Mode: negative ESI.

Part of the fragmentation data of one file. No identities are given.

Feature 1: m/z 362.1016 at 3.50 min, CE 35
strong (>30%): 326.124
medium (5-30%): 236.093 294.029 327.128 344.864
weak (<5%): 303.920 317.935 326.927

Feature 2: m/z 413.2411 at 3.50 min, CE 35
strong (>30%): 187.109 297.146 369.214
medium (5-30%): 169.098 188.112 213.088 225.124 253.156 270.829 285.193 298.149 311.173 336.203 358.889 370.217 395.230
weak (<5%): 322.799 340.874 357.214 369.253 383.230 396.213 398.217

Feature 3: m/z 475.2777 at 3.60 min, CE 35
strong (>30%): 304.188 414.224 457.267
medium (5-30%): 268.167 286.177 305.191 347.230 358.198 384.214 396.214 401.240 415.228 458.269
weak (<5%): 230.151 301.188 329.219 330.203 378.203 417.009 427.256 432.235 457.193

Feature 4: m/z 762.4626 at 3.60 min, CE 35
strong (>30%): 304.188 414.225 591.372 701.408 744.451
medium (5-30%): 286.178 384.214 396.214 573.361 592.375 616.404 634.414 688.424 702.410 715.473 716.475 745.454
weak (<5%): 268.167 358.199 415.228 457.267 683.398 689.427 726.442 762.461

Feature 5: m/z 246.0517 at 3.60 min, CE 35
strong (>30%): 188.093
medium (5-30%): 189.096 189.949 192.910 202.981
weak (<5%): 200.002 228.960

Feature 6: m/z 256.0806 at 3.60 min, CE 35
strong (>30%): 188.093
medium (5-30%): 189.096 219.846

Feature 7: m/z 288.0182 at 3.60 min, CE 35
strong (>30%): 242.012 251.997
medium (5-30%): 208.007 243.020 270.007
weak (<5%): 116.928 233.986 234.886 244.023 252.999

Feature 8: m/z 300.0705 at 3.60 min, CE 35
strong (>30%): 210.075
medium (5-30%): 188.093 211.078
weak (<5%): 88.988 227.932 254.856 260.874 281.198 282.183

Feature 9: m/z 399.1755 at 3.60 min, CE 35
strong (>30%): 188.093
medium (5-30%): 189.096
weak (<5%): 142.088 344.826

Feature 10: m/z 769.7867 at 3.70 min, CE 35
strong (>30%): 751.775 752.273 752.772 760.780
medium (5-30%): 694.262 701.251 703.267 703.768 710.256 710.757 712.272 712.774 721.253 729.762 730.261 730.761 738.767 739.269 742.770 743.265 743.765 747.773 753.268 761.280
weak (<5%): 694.762 701.751 721.753 739.769

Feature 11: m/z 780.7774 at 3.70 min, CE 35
strong (>30%): 749.758 762.765 763.263 763.762 771.770 772.271
medium (5-30%): 705.252 714.257 714.759 721.247 723.263 723.763 732.242 740.753 741.251 741.750 750.259 750.760 753.760 754.254 754.755 758.762 759.264 764.260
weak (<5%): 712.243 721.749 755.251 756.764

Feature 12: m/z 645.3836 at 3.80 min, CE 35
strong (>30%): 517.335 627.372
medium (5-30%): 304.188 340.188 396.214 414.224 499.325 518.338 571.346 609.362 628.374
weak (<5%): 230.151 322.177 358.198
